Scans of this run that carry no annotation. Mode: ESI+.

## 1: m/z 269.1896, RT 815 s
54.9810 (27.6)
56.9751 (20.3)
69.0280 (43.0)
82.9950 (23.6)
85.0530 (10.1)
95.0900 (22.4)
97.1000 (16.8)
99.0161 (100.0)
107.0500 (10.4)
109.0860 (44.3)
121.1030 (11.4)
123.0181 (26.5)
137.0330 (15.0)
149.0470 (11.3)

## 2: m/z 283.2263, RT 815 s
56.9381 (4.6)
69.0781 (3.9)
80.9841 (1.9)
83.0561 (3.1)
85.0660 (1.9)
88.0471 (39.8)
97.0780 (2.1)
109.0350 (2.2)
110.9971 (1.9)
141.9881 (100.0)
171.0701 (2.0)
209.1650 (2.1)
227.0710 (4.5)
265.1570 (2.5)

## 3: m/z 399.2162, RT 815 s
56.9950 (34.6)
82.9741 (12.4)
88.0860 (45.6)
101.0520 (14.5)
119.0540 (100.0)
120.0380 (57.0)
147.1080 (13.5)
198.9800 (38.4)
214.0120 (16.5)
221.1280 (13.9)
249.1591 (25.6)
266.9961 (20.4)
277.0740 (18.0)
299.9560 (12.4)

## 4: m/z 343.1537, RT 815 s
72.9850 (17.3)
81.0380 (8.6)
83.0310 (9.9)
91.0401 (22.1)
104.9990 (83.0)
123.0830 (9.8)
133.1241 (7.8)
162.9870 (100.0)
241.2250 (8.5)
269.0310 (7.4)
287.0710 (7.6)
325.3760 (7.6)
327.1891 (8.9)
343.1501 (76.2)

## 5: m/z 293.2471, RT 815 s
57.0540 (2.9)
81.0300 (2.4)
95.0770 (1.9)
101.0630 (10.0)
109.0821 (1.9)
123.0871 (100.0)
148.9940 (6.5)
181.1020 (5.2)
197.0190 (14.6)
209.0270 (3.7)
219.1150 (1.9)
233.1250 (5.1)
237.1240 (3.8)
275.2680 (2.4)

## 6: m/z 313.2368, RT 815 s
54.8941 (19.0)
56.9481 (4.7)
81.0811 (11.8)
84.9950 (2.5)
91.0810 (100.0)
92.0620 (58.3)
99.0940 (3.9)
100.0551 (2.4)
148.9940 (43.1)
150.0141 (30.4)
225.1310 (24.4)
226.1380 (3.5)
255.0020 (1.7)
279.1490 (1.9)

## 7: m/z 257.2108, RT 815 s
56.9580 (95.4)
69.0250 (37.2)
70.9140 (52.1)
81.0160 (39.7)
83.0251 (43.9)
95.0800 (52.8)
107.9830 (100.0)
109.0910 (43.7)
136.0081 (65.3)
172.8410 (34.8)
187.1561 (62.5)
197.0450 (35.2)
201.0501 (85.5)
211.1760 (33.6)

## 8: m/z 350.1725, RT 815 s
81.0721 (18.8)
94.9700 (23.4)
101.1011 (79.0)
102.1110 (19.0)
123.0891 (37.5)
124.0510 (21.8)
133.0840 (23.1)
136.0000 (100.0)
137.0570 (59.0)
184.0121 (17.7)
193.1210 (19.1)
202.0541 (28.0)
295.1681 (58.3)
333.1450 (28.1)

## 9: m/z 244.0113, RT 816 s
54.9741 (74.2)
56.9711 (7.2)
72.9330 (26.4)
83.0350 (100.0)
84.9171 (17.1)
102.9890 (7.7)
111.9570 (14.7)
130.0200 (9.9)
131.9700 (7.4)
160.0220 (39.8)
161.9230 (7.1)
188.0291 (16.7)
216.1600 (12.0)
226.1080 (16.5)

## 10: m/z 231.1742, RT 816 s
56.9660 (54.2)
95.0230 (19.6)
105.0930 (50.1)
109.0090 (18.9)
119.0271 (20.2)
121.1450 (21.6)
133.0310 (40.3)
147.0371 (35.5)
161.0591 (100.0)
171.0570 (21.7)
175.0220 (51.4)
185.0610 (22.1)
203.0970 (21.6)
213.0430 (27.3)

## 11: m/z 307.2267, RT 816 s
57.0310 (16.9)
69.0570 (17.4)
81.0370 (20.3)
95.0400 (29.0)
109.1080 (36.9)
121.0390 (100.0)
123.0680 (20.2)
149.0341 (25.8)
163.0501 (17.5)
213.1110 (43.5)
247.0600 (24.6)
251.0610 (21.9)
261.0980 (22.9)
289.1671 (40.3)

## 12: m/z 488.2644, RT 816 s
68.9571 (6.4)
74.0561 (66.4)
119.1161 (100.0)
121.1271 (5.6)
123.0751 (6.1)
127.1170 (7.9)
133.0410 (5.7)
135.0571 (22.1)
158.9420 (6.7)
281.2290 (6.1)
327.1990 (6.5)
415.1031 (6.1)
429.0171 (6.9)
470.2681 (9.3)

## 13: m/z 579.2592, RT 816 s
110.9190 (3.2)
119.0691 (9.5)
129.1541 (3.2)
133.0040 (100.0)
133.9661 (2.3)
142.9980 (2.0)
149.0350 (2.3)
202.0680 (2.6)
279.1351 (13.4)
411.1930 (8.2)
517.4510 (2.5)
519.2610 (2.7)
543.1570 (2.1)
561.3330 (4.7)

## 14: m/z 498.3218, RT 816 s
58.9520 (11.4)
84.9930 (9.2)
89.0810 (13.1)
100.0230 (9.4)
102.1060 (100.0)
123.1510 (13.6)
133.0590 (17.5)
199.2080 (11.7)
202.0311 (14.7)
284.2751 (10.1)
284.7310 (16.5)
285.3441 (16.1)
421.1171 (15.0)
427.2080 (13.0)

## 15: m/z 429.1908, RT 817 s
73.0240 (12.3)
90.9550 (10.3)
99.0620 (13.7)
119.0991 (22.9)
123.0780 (20.7)
133.0560 (100.0)
134.0000 (26.5)
149.0801 (9.5)
216.1651 (69.1)
279.2200 (11.6)
359.1270 (12.5)
359.8330 (25.9)
360.2160 (25.2)
395.2430 (19.9)

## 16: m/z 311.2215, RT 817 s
56.9650 (8.9)
68.9670 (6.2)
71.0111 (5.2)
72.9911 (21.7)
85.0100 (6.2)
90.9990 (20.0)
109.0830 (7.2)
121.0910 (5.3)
123.0200 (7.9)
221.1371 (89.9)
224.9830 (40.7)
227.0250 (9.3)
239.0500 (100.0)
293.2660 (14.9)

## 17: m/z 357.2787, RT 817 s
72.9991 (56.8)
91.1270 (73.6)
95.0480 (50.6)
98.9151 (45.9)
121.0890 (47.5)
123.0891 (55.9)
135.1071 (72.7)
149.1430 (45.1)
161.1131 (51.4)
175.1201 (53.5)
215.0661 (65.4)
247.1651 (56.7)
287.1350 (100.0)
339.3410 (52.5)

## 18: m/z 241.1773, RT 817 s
54.9690 (40.1)
56.8970 (56.4)
70.9800 (44.0)
81.0800 (47.4)
83.0910 (23.6)
86.0280 (28.8)
88.0370 (100.0)
95.1220 (21.6)
126.0890 (50.2)
154.0321 (21.2)
158.0100 (50.5)
200.0160 (57.6)
216.1850 (23.5)
224.0671 (52.1)

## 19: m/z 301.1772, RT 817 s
56.9640 (38.0)
107.0130 (34.3)
113.0570 (42.3)
119.0191 (35.1)
134.9990 (62.0)
187.1461 (34.8)
189.0690 (35.4)
215.1270 (39.2)
241.0400 (33.3)
241.9921 (97.4)
255.1420 (53.7)
260.0431 (37.3)
271.1460 (100.0)
283.1690 (97.7)

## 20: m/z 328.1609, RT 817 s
56.9690 (17.1)
72.9700 (8.7)
81.0261 (10.0)
98.8840 (24.1)
111.0340 (6.4)
123.0740 (12.7)
153.9510 (5.3)
201.9050 (6.4)
216.1650 (9.8)
221.0800 (71.2)
225.0360 (42.9)
227.1730 (6.7)
234.0871 (11.4)
239.0000 (100.0)

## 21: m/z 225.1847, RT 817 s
54.8970 (100.0)
56.9410 (6.5)
69.0060 (4.0)
78.9940 (12.5)
81.0301 (35.1)
95.0470 (6.0)
99.0650 (3.7)
105.0080 (28.2)
107.0690 (2.9)
109.1271 (4.5)
123.0630 (2.7)
147.0210 (4.7)
207.1360 (5.5)
208.9610 (3.7)

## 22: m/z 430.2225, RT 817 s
99.0380 (14.3)
110.8881 (7.8)
119.0001 (31.8)
123.0781 (30.2)
133.1190 (100.0)
134.0660 (42.5)
150.0610 (7.9)
159.0230 (8.3)
216.1171 (88.1)
261.0321 (7.9)
279.2150 (9.9)
359.0270 (15.5)
359.9710 (43.3)
395.1320 (21.7)

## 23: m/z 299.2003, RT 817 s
54.9911 (21.9)
68.9560 (19.2)
81.0850 (23.1)
83.0500 (29.2)
95.0540 (27.3)
123.0550 (21.3)
134.9980 (26.9)
165.0350 (22.0)
211.0800 (26.9)
229.0530 (22.6)
243.1290 (19.6)
253.1420 (29.6)
281.0370 (100.0)
283.0510 (41.1)

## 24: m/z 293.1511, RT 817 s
57.0670 (3.8)
59.0090 (2.0)
101.0780 (10.4)
122.9820 (100.0)
144.9361 (1.6)
148.9940 (8.4)
173.0020 (1.6)
174.9680 (1.7)
177.0331 (1.7)
181.0820 (5.0)
197.0890 (15.1)
209.0831 (3.7)
233.0511 (3.3)
237.0970 (5.8)

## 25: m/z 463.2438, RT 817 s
72.9820 (8.7)
91.0770 (18.2)
111.1460 (7.0)
149.0010 (12.7)
166.9780 (10.8)
325.9730 (6.7)
339.2381 (15.1)
341.9450 (20.0)
353.3210 (6.9)
354.2191 (59.6)
359.0210 (44.8)
359.9330 (100.0)
430.1150 (43.9)
445.1891 (9.6)

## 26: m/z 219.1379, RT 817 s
54.9590 (5.8)
83.0360 (6.4)
100.1271 (100.0)
101.0270 (5.8)
111.0170 (4.8)
112.0841 (6.8)
129.0441 (8.2)
130.0470 (11.0)
147.0911 (5.0)
155.0540 (7.1)
155.9890 (17.2)
162.0880 (5.0)
174.0340 (8.2)
217.2091 (5.3)

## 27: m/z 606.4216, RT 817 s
80.8731 (12.0)
86.9880 (24.1)
89.0291 (65.3)
119.1300 (22.1)
131.0560 (15.0)
133.1050 (95.1)
135.0960 (14.4)
165.0301 (22.3)
177.0390 (31.4)
219.1801 (24.5)
263.2380 (61.9)
307.0721 (12.2)
589.3721 (29.3)
606.4260 (100.0)

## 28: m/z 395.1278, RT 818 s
95.0520 (13.6)
99.0241 (5.8)
105.0730 (10.8)
121.1220 (33.2)
123.0390 (14.6)
132.9990 (100.0)
145.0270 (6.7)
157.0510 (7.9)
170.9561 (9.6)
197.0670 (19.4)
199.1260 (29.3)
225.0130 (32.1)
335.2791 (60.6)
377.2520 (8.8)

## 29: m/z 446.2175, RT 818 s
73.0350 (16.2)
91.0900 (16.4)
99.0210 (100.0)
119.0431 (23.3)
123.0760 (9.8)
149.0260 (9.3)
166.8700 (10.8)
204.0840 (8.0)
225.0360 (7.5)
325.9810 (8.5)
339.2720 (8.1)
341.9750 (10.1)
359.0800 (21.3)
360.0341 (76.3)

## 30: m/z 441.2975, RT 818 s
56.9251 (4.2)
71.0351 (4.5)
84.9720 (5.2)
88.9890 (5.0)
99.0790 (100.0)
102.1091 (7.0)
119.1331 (25.8)
123.0191 (4.0)
133.0000 (6.8)
181.1210 (4.3)
199.0190 (3.7)
203.0160 (4.9)
352.1770 (38.5)
423.3231 (3.5)

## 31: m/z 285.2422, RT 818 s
54.9491 (43.6)
56.9720 (66.3)
81.1070 (46.5)
84.0781 (55.6)
85.0310 (53.1)
88.0510 (44.6)
99.0671 (82.0)
142.0740 (60.0)
143.1540 (84.8)
144.0921 (100.0)
159.9770 (54.4)
229.0771 (52.8)
267.0490 (53.4)
268.9980 (95.3)

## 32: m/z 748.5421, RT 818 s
71.0380 (20.2)
82.9300 (14.6)
84.9570 (36.5)
89.0760 (73.6)
135.0181 (15.4)
177.0951 (28.7)
184.0660 (17.7)
411.9210 (31.4)
433.9310 (17.5)
486.2111 (25.2)
667.1420 (15.3)
668.4490 (19.4)
731.0870 (17.3)
748.5441 (100.0)

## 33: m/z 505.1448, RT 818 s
73.0350 (19.7)
119.0970 (10.7)
121.0440 (81.4)
123.1141 (23.3)
148.9441 (15.8)
164.9350 (100.0)
165.9880 (16.7)
166.9850 (47.4)
240.9971 (11.6)
250.1011 (12.7)
300.8310 (14.8)
410.9970 (42.1)
411.3741 (16.9)
418.8040 (10.3)

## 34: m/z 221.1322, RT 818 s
57.0381 (20.7)
73.0881 (53.0)
91.0471 (100.0)
95.0561 (7.1)
128.0730 (8.5)
133.1021 (4.7)
137.0771 (17.6)
143.0650 (91.6)
151.0430 (4.5)
161.0730 (16.5)
165.0170 (23.7)
175.0831 (4.0)
179.0591 (32.5)
193.0740 (4.4)

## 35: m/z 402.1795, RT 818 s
91.1210 (17.2)
98.9690 (50.4)
100.0110 (19.8)
148.9350 (25.7)
166.9581 (23.1)
221.0201 (31.4)
222.0700 (63.5)
225.0620 (100.0)
225.9940 (95.8)
239.0590 (56.2)
239.9641 (76.1)
295.0900 (31.8)
296.0601 (81.9)
300.1310 (36.6)

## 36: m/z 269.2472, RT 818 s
55.0331 (52.9)
56.9880 (34.9)
69.0291 (29.3)
80.9711 (17.7)
82.9810 (21.4)
88.0470 (18.5)
95.0830 (30.5)
96.0840 (17.0)
99.0340 (100.0)
100.0530 (53.4)
109.0430 (23.2)
110.0971 (19.3)
123.0750 (24.3)
123.9851 (21.9)

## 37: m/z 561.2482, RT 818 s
80.9300 (2.1)
105.0310 (1.9)
110.9580 (5.8)
119.0270 (11.2)
123.0180 (2.3)
128.9150 (1.7)
133.0750 (100.0)
241.0070 (1.3)
243.1391 (2.7)
260.9890 (2.0)
389.1490 (1.5)
411.1570 (5.6)
520.4620 (1.3)
543.1611 (2.3)

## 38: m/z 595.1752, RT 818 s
119.1080 (15.7)
121.0090 (39.5)
133.0490 (25.8)
213.0630 (69.1)
251.0680 (5.7)
323.2200 (6.1)
409.1281 (100.0)
426.8251 (5.5)
427.2171 (6.2)
477.2150 (6.1)
501.2290 (23.0)
534.1241 (17.2)
534.9830 (6.5)
578.4040 (5.8)

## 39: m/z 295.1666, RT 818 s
57.0010 (8.6)
73.0720 (22.1)
91.0891 (23.2)
133.0611 (2.9)
137.0551 (2.6)
161.0060 (2.3)
165.0441 (3.0)
193.0840 (2.8)
204.1510 (3.2)
221.1500 (5.7)
222.1360 (5.8)
224.9830 (100.0)
227.0181 (17.0)
239.1350 (4.3)

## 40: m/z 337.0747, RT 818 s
56.9960 (42.6)
81.0370 (38.4)
83.1030 (62.9)
94.9830 (41.0)
109.1420 (67.0)
121.0040 (33.4)
123.0281 (50.9)
149.0491 (30.0)
151.0810 (32.7)
167.1440 (29.9)
221.1610 (44.7)
277.1481 (100.0)
281.2360 (48.3)
319.0730 (97.5)

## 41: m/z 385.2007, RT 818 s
73.0250 (16.4)
91.1021 (15.6)
99.0590 (6.7)
133.1400 (7.6)
148.9910 (19.9)
166.9821 (17.4)
221.0661 (41.9)
225.0470 (100.0)
227.0920 (18.8)
239.0511 (45.3)
280.9320 (6.4)
295.1371 (16.3)
299.0851 (25.7)
313.0590 (5.3)

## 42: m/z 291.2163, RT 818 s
56.9840 (32.5)
85.0640 (21.3)
95.1130 (17.1)
105.0300 (15.6)
109.1481 (30.4)
120.9980 (57.3)
123.0240 (17.2)
147.0710 (18.4)
149.1140 (14.3)
197.0480 (23.7)
231.0770 (13.3)
249.1730 (100.0)
255.1151 (16.0)
273.2230 (29.5)

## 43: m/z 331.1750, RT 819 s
56.9220 (9.5)
66.9441 (13.1)
91.0380 (21.1)
92.0491 (8.7)
95.0781 (10.7)
98.9761 (100.0)
108.0170 (36.5)
113.1250 (17.1)
121.1160 (11.3)
148.9751 (12.7)
175.0660 (8.4)
229.1440 (29.4)
271.1071 (40.0)
313.1541 (16.9)

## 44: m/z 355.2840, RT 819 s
56.9950 (5.7)
72.9851 (23.0)
85.1150 (2.8)
90.9510 (21.0)
95.0680 (2.8)
109.0570 (3.1)
119.0591 (100.0)
133.0860 (2.8)
199.1501 (3.7)
269.1620 (4.1)
284.9580 (34.1)
299.1410 (4.7)
337.2350 (3.1)
340.2190 (5.5)

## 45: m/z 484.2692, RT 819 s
56.9570 (20.7)
85.0960 (40.2)
88.0471 (100.0)
88.9761 (56.4)
102.0451 (23.3)
123.1060 (35.6)
133.0930 (63.6)
177.0141 (24.2)
216.0760 (21.3)
285.2231 (26.0)
327.1850 (22.9)
413.0200 (33.0)
467.3310 (29.8)
484.2761 (59.1)

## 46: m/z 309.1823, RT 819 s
56.9431 (48.1)
58.9211 (100.0)
69.0251 (9.6)
85.0190 (15.4)
95.0660 (13.4)
109.0461 (20.8)
123.0281 (44.8)
127.1511 (10.0)
137.0891 (8.6)
164.9401 (8.8)
179.0061 (9.2)
207.0840 (29.1)
253.1151 (10.3)
291.0721 (13.1)

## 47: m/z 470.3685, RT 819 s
71.0381 (25.3)
74.0690 (100.0)
86.9990 (22.5)
89.0611 (98.5)
100.0150 (17.3)
102.1421 (20.0)
119.1620 (17.3)
133.0920 (97.0)
177.0781 (20.8)
270.1350 (35.0)
327.3930 (23.1)
399.0391 (15.7)
417.2610 (58.7)
453.1420 (28.6)

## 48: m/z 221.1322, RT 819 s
57.0590 (12.7)
57.9720 (9.7)
73.0510 (57.4)
74.0281 (31.7)
91.0520 (100.0)
92.1120 (61.3)
105.0991 (11.5)
106.1041 (11.4)
138.1230 (15.8)
143.0681 (49.0)
144.0880 (77.2)
162.0311 (17.4)
165.9521 (15.7)
180.1371 (27.8)

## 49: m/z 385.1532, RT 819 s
72.9710 (26.3)
91.0270 (27.5)
148.9780 (31.5)
166.9910 (18.2)
223.0330 (36.7)
225.0030 (69.6)
226.0660 (26.3)
227.1351 (100.0)
239.0531 (22.2)
241.0240 (47.9)
297.1310 (30.7)
299.0260 (27.5)
301.0110 (40.8)
331.2350 (20.1)

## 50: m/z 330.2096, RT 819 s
67.0380 (72.2)
81.1030 (16.5)
83.0721 (11.6)
85.0770 (28.8)
91.0051 (100.0)
95.0810 (49.1)
99.0250 (21.9)
113.0331 (82.6)
123.0481 (18.1)
131.1080 (17.8)
149.0350 (57.9)
223.0210 (18.0)
241.1940 (12.2)
295.2650 (18.1)

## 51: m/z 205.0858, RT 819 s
55.0460 (18.7)
57.0410 (18.3)
87.9510 (20.8)
105.0390 (25.4)
119.1260 (24.5)
122.9810 (30.2)
123.9671 (16.5)
135.9790 (17.3)
148.8991 (28.9)
149.9751 (93.8)
164.1210 (47.9)
165.0311 (100.0)
187.9941 (21.6)
191.0820 (86.4)

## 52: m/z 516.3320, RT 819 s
83.0641 (6.9)
85.0480 (20.0)
119.0571 (93.0)
123.0240 (5.9)
133.1050 (7.9)
134.9780 (11.8)
140.9651 (7.2)
165.1241 (6.7)
183.9281 (100.0)
199.0341 (5.7)
258.0780 (8.3)
415.3101 (11.1)
498.0681 (8.1)
498.5810 (13.2)

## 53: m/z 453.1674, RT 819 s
68.9590 (4.2)
89.0001 (3.6)
100.1390 (3.7)
119.1260 (100.0)
120.0120 (52.2)
121.0070 (2.9)
123.0800 (3.2)
134.9300 (4.3)
166.9531 (4.0)
210.1790 (9.2)
333.2551 (4.1)
393.2241 (9.2)
435.2290 (15.8)
436.2080 (8.6)

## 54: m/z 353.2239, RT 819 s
57.0400 (5.7)
81.0281 (3.4)
99.0821 (13.2)
100.0920 (5.1)
119.0770 (18.6)
123.0370 (4.5)
125.0520 (3.6)
133.0220 (3.5)
134.9270 (3.4)
138.1250 (6.7)
139.0880 (3.7)
241.1270 (10.2)
297.0821 (100.0)
335.1830 (6.8)

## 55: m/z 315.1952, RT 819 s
54.9160 (56.1)
91.0551 (83.4)
92.0141 (58.8)
93.0640 (27.2)
121.0171 (24.2)
133.0571 (19.7)
139.1740 (51.1)
149.0750 (48.4)
149.9250 (31.8)
150.9960 (22.0)
187.1300 (100.0)
202.9300 (25.7)
226.1420 (57.2)
227.0630 (26.3)

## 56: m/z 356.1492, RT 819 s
73.0421 (72.8)
74.0040 (20.7)
91.0410 (56.8)
92.0980 (25.0)
119.0981 (100.0)
120.1551 (68.5)
284.9420 (31.4)
286.0391 (91.5)
300.1290 (26.1)
300.9770 (31.8)
310.1341 (65.0)
311.1110 (23.3)
328.2021 (84.5)
338.1230 (16.6)

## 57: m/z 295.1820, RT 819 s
57.0231 (9.5)
73.0031 (22.1)
91.0191 (22.8)
123.0731 (2.3)
133.0890 (4.0)
137.0440 (2.4)
165.0900 (2.8)
193.0910 (3.2)
221.1550 (5.0)
222.1320 (5.4)
225.0181 (100.0)
227.0280 (16.1)
239.1371 (4.4)
277.2950 (2.9)

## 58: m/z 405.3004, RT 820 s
56.9920 (27.0)
71.0261 (42.4)
89.0510 (21.6)
133.1001 (33.1)
149.0000 (56.4)
226.0120 (31.3)
227.0350 (44.5)
228.0260 (45.5)
242.1490 (30.9)
298.1040 (38.3)
345.2200 (23.5)
349.0780 (100.0)
363.1820 (45.8)
387.1731 (29.5)

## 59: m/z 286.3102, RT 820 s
57.0261 (56.3)
69.0240 (27.2)
83.1081 (35.8)
85.0300 (33.7)
95.1291 (32.0)
99.1080 (25.3)
109.0901 (36.8)
123.1030 (23.4)
135.0950 (36.1)
201.0680 (100.0)
233.1770 (27.7)
251.2460 (39.5)
268.2600 (71.5)
269.0730 (28.6)

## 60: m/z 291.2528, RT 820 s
56.9750 (17.5)
85.0660 (32.3)
89.0310 (19.2)
105.0611 (24.3)
109.0660 (31.5)
121.0950 (95.9)
123.1260 (27.0)
133.0421 (20.1)
135.1371 (22.5)
149.0270 (18.5)
197.0640 (30.6)
231.0980 (21.1)
249.1440 (100.0)
273.1461 (38.9)

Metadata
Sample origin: Homo sapiens
Mass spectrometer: Orbitrap Eclipse
Method: MS/MS in quadrupole linear ion trap
Material: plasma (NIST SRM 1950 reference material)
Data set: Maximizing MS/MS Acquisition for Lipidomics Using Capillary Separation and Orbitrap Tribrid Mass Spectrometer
